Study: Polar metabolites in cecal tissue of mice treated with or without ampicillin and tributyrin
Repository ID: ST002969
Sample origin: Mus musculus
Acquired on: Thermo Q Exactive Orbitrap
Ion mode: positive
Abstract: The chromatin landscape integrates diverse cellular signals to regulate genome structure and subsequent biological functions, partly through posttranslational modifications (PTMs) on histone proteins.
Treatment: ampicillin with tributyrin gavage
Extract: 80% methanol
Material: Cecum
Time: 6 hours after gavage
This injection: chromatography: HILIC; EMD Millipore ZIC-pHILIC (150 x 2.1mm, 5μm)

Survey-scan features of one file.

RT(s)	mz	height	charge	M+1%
613	188.128	3.1e5	-	-
613	229.118	8.4e4	-	-
613	100.039	8.1e4	-	-
613	72.044	7.1e4	-	-
615	236.149	5.5e5	1	12
615	120.065	2.5e5	-	-
615	149.082	2.2e5	-	-
615	205.101	2.2e5	-	-
615	325.160	1.5e5	-	-
615	186.087	1.0e5	-	-
615	158.081	7.0e4	-	-
617	276.144	2.9e5	-	-
617	322.143	2.5e5	-	-
617	223.108	1.0e5	-	-
617	148.042	1.0e5	-	-
619	129.102	7.6e5	1	9
619	104.053	6.9e5	-	-
619	104.107	5.8e5	-	-
619	204.134	2.7e5	1	8
619	245.161	9.1e4	-	-
619	267.078	6.1e4	-	-
619	455.181	3.5e5	1	18
619	570.234	5.7e4	1	32
621	109.084	1.0e5	-	-
621	96.044	7.5e4	-	-
621	509.160	1.2e5	1	20
623	266.075	5.8e5	-	-
623	282.049	5.6e5	1	8
623	61.011	2.2e5	-	-
623	201.087	8.4e4	-	-
623	130.123	8.4e4	-	-
623	178.107	6.3e4	-	-
623	185.128	6.2e4	-	-
623	477.163	1.3e5	1	17
623	505.243	6.4e4	1	21
625	105.074	6.9e5	-	-
625	219.134	1.6e5	-	-
625	226.180	9.6e4	-	-
625	76.039	7.6e4	-	-
625	277.095	7.3e4	-	-
625	214.127	7.1e4	-	-
625	125.107	7.1e4	-	-
625	133.061	6.3e4	-	-
625	332.110	6.0e4	-	-
625	464.207	5.7e5	1	23
625	471.137	2.0e5	1	21
626	99.055	1.6e5	-	-
626	112.087	1.5e5	-	-
626	316.137	1.1e5	-	-
626	158.165	1.1e5	-	-
626	179.131	9.0e4	-	-
626	127.015	7.5e4	-	-
626	246.145	7.2e4	-	-
626	139.050	6.1e4	-	-
627	451.230	6.4e4	1	24
628	115.123	6.0e5	-	-
628	72.976	3.3e5	-	-
628	144.150	7.1e4	-	-
630	191.085	1.2e5	-	-
630	223.034	9.5e4	-	-
630	60.057	8.7e4	-	-
630	105.067	8.0e4	-	-
630	63.017	6.0e4	-	-
632	166.107	5.4e5	-	-
632	61.011	5.1e5	-	-
632	155.069	5.0e5	-	-
632	201.052	4.6e5	-	-
632	72.977	4.3e5	-	-
632	151.055	3.2e5	-	-
632	60.045	2.3e5	-	-
632	147.076	2.1e5	-	-
632	107.065	1.2e5	-	-
632	130.065	9.4e4	-	-
632	118.065	9.0e4	-	-
632	135.044	8.8e4	-	-
632	101.071	8.3e4	-	-
632	267.059	7.7e4	-	-
634	243.053	7.6e5	1	12
634	194.118	5.2e5	-	-
634	158.068	4.7e5	-	-
634	190.012	4.6e5	-	-
634	106.048	4.0e5	-	-
634	260.053	3.9e5	-	-
634	174.039	3.2e5	-	-
634	227.079	3.0e5	-	-
634	214.099	1.9e5	-	-
634	87.026	1.8e5	-	-
634	280.139	1.6e5	-	-
634	416.185	1.6e5	-	-
634	409.187	1.2e5	-	-
634	361.146	1.1e5	-	-
634	134.031	1.0e5	-	-
634	417.245	9.6e4	-	-
634	388.190	8.5e4	-	-
634	144.081	8.2e4	-	-
634	155.075	7.9e4	-	-
634	356.146	6.8e4	-	-
636	151.058	6.4e5	-	-
636	244.079	4.1e5	1	11
636	105.056	3.7e5	-	-
